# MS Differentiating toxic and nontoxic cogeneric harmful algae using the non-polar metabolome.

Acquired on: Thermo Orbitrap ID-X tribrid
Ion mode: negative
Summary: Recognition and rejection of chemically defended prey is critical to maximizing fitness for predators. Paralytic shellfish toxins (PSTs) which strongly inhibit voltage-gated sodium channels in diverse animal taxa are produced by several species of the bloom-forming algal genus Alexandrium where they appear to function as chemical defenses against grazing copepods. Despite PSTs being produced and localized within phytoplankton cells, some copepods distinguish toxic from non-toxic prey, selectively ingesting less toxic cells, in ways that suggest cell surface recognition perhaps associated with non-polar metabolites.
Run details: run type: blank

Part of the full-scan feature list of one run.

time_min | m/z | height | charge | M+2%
2.40 | 395.353 | 3.0e5 | 1 | -
2.40 | 293.176 | 2.7e5 | 1 | -
2.40 | 784.427 | 2.2e5 | 1 | 74
2.40 | 725.491 | 2.0e5 | 1 | 36
2.40 | 641.440 | 1.7e5 | 1 | -
2.40 | 509.362 | 1.7e5 | - | -
2.40 | 513.302 | 1.6e5 | 1 | -
2.40 | 455.411 | 1.6e5 | 1 | -
2.40 | 553.389 | 1.5e5 | 1 | -
2.40 | 685.466 | 1.4e5 | - | -
2.41 | 429.195 | 2.6e6 | 1 | 4
2.41 | 375.275 | 2.4e6 | 1 | -
2.41 | 457.318 | 7.5e5 | 1 | -
2.41 | 734.524 | 4.0e5 | - | -
2.41 | 787.427 | 2.9e5 | 1 | 44
2.41 | 430.195 | 2.2e5 | 1 | -
2.41 | 997.811 | 2.1e5 | 1 | -
2.41 | 781.428 | 1.7e5 | 1 | 57
2.41 | 597.413 | 1.4e5 | 1 | -
2.41 | 427.201 | 1.4e5 | - | -
2.41 | 285.244 | 1.4e5 | - | -
2.41 | 325.184 | 1.2e5 | - | -
2.42 | 481.333 | 3.3e5 | 1 | -
2.42 | 562.245 | 1.7e5 | - | -
2.43 | 1012.929 | 7.4e5 | 1 | -
2.43 | 397.369 | 1.8e5 | - | -
2.43 | 473.307 | 1.6e5 | 1 | -
2.44 | 158.975 | 3.7e6 | 1 | -
2.44 | 512.267 | 6.7e5 | 1 | -
2.44 | 159.975 | 3.6e5 | - | -
2.44 | 379.158 | 2.2e5 | - | -
2.44 | 367.322 | 2.1e5 | 1 | -
2.44 | 485.349 | 1.6e5 | - | -
2.44 | 425.291 | 1.6e5 | 1 | 62
2.44 | 476.077 | 1.4e5 | - | -
2.44 | 535.438 | 1.3e5 | 1 | -
2.45 | 501.315 | 8.7e5 | 1 | 4
2.45 | 655.159 | 6.2e5 | 1 | 21
2.45 | 419.305 | 4.4e5 | - | -
2.45 | 313.079 | 3.0e5 | 1 | -
2.45 | 509.422 | 2.9e5 | 1 | -
2.45 | 589.353 | 2.8e5 | 1 | -
2.45 | 409.276 | 1.7e5 | - | -
2.45 | 441.370 | 1.5e5 | - | -
2.45 | 489.323 | 1.5e5 | 1 | -
2.45 | 543.349 | 1.5e5 | - | -
2.45 | 593.363 | 1.4e5 | 1 | -
2.45 | 693.548 | 1.3e5 | 1 | -
2.45 | 341.142 | 2.2e5 | 1 | -
2.45 | 475.358 | 2.1e5 | 1 | -
2.45 | 168.836 | 1.9e5 | - | -
2.45 | 801.400 | 1.4e5 | - | -
2.45 | 803.397 | 1.4e5 | 1 | 66
2.45 | 504.204 | 1.4e5 | - | -
2.45 | 421.302 | 1.2e5 | - | -
2.46 | 465.302 | 1.0e6 | 1 | 6
2.46 | 403.267 | 6.7e5 | - | -
2.46 | 170.833 | 2.9e5 | - | -
2.46 | 299.099 | 1.8e5 | - | -
2.46 | 402.271 | 1.7e5 | - | -
2.46 | 487.020 | 1.3e5 | - | -
2.46 | 172.830 | 1.2e5 | - | -
2.47 | 441.203 | 3.3e6 | 1 | 3
2.48 | 929.359 | 2.5e5 | 1 | 16
2.48 | 1043.337 | 2.0e5 | 1 | -
2.48 | 533.290 | 1.6e5 | - | -
2.48 | 405.268 | 1.4e5 | - | -
2.50 | 1062.926 | 3.4e5 | 1 | -
2.52 | 212.911 | 2.0e5 | - | -
2.54 | 772.455 | 1.6e5 | 1 | -
2.56 | 655.443 | 2.4e5 | 1 | -
2.56 | 499.365 | 1.4e5 | 1 | -
2.57 | 693.452 | 2.1e5 | 1 | -
2.58 | 807.446 | 1.9e5 | 1 | -
2.58 | 973.517 | 1.3e5 | 1 | -
2.58 | 395.280 | 1.3e5 | - | -
2.62 | 453.331 | 1.7e5 | - | -
2.62 | 291.008 | 1.5e5 | - | -
2.62 | 643.578 | 1.5e5 | 1 | -
2.63 | 499.322 | 3.9e5 | 1 | -
2.63 | 725.689 | 2.1e5 | 1 | -
2.63 | 821.678 | 1.3e5 | - | -
2.63 | 560.384 | 1.3e5 | 1 | -
2.64 | 375.315 | 4.6e6 | 1 | 32
2.64 | 385.343 | 4.2e6 | 1 | 2
2.64 | 158.975 | 4.1e6 | 1 | 3
2.64 | 729.178 | 2.8e6 | 1 | 30
2.64 | 715.660 | 8.9e5 | 1 | 39
2.64 | 423.384 | 4.8e5 | 1 | -
2.64 | 165.041 | 4.6e5 | - | -
2.64 | 313.079 | 4.0e5 | - | -
2.64 | 1112.922 | 3.7e5 | 1 | -
2.64 | 719.149 | 3.4e5 | 1 | 53
2.64 | 374.132 | 2.3e5 | - | -
2.64 | 761.488 | 2.1e5 | - | -
2.64 | 239.060 | 2.0e5 | - | -
2.64 | 475.328 | 1.8e5 | 1 | -
2.64 | 477.344 | 1.4e5 | - | -
2.64 | 402.334 | 1.4e5 | - | -
2.64 | 459.363 | 1.4e5 | - | -
